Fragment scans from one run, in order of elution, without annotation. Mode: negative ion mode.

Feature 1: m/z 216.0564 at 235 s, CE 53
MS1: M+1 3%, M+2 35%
>30%: 114.0258	216.0565
<10%: 91.9776	152.0807	168.9248	173.8309

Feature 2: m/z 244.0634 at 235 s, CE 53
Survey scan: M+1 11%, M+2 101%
>30%: 115.0221	244.0634
10-30%: 61.9884
<10%: 56.9282	99.9269

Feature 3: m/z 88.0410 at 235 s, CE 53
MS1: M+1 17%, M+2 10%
>30%: 88.0411
10-30%: 50.3607	54.1124	72.7876

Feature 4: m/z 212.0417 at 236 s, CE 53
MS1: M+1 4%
>30%: 50.3417	61.9883	91.9732	105.2324	109.4525	109.9504

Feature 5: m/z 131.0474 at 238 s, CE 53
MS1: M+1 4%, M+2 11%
>30%: 88.0411
10-30%: 85.0664

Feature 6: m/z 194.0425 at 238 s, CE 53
>30%: 79.9577
<10%: 61.9882	80.9657	106.9821	124.0088	130.0885

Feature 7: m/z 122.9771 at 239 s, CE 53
>30%: 79.9577
10-30%: 94.9817	122.9776
<10%: 107.0847

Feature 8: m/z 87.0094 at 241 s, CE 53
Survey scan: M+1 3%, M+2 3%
>30%: 87.0095
10-30%: 64.3137	67.2261

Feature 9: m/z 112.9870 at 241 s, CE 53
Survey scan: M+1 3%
>30%: 68.9958
<10%: 70.9244	71.3324	73.8712	81.5558	84.6452	86.9925

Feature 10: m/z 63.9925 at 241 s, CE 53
>30%: 63.9925
<10%: 51.0587	55.0727

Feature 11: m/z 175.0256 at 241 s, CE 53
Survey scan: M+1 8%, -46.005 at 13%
>30%: 87.0094	91.9743	106.4110
10-30%: 51.3315	127.8333

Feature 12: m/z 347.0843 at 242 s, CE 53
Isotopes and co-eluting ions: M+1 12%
>30%: 61.9882	91.9746
10-30%: 50.7181	51.3459	59.2389	74.4213	82.9296	85.5270	88.6716	199.4309	215.5837

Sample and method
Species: Rattus norvegicus
Instrument: Thermo Q Exactive Orbitrap
Study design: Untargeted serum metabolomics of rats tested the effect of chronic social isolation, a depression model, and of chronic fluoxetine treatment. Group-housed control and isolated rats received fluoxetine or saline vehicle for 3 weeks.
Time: 3 weeks treatment
Health: control (group housed)
Treatment: vehicle (saline)
Material: serum
Run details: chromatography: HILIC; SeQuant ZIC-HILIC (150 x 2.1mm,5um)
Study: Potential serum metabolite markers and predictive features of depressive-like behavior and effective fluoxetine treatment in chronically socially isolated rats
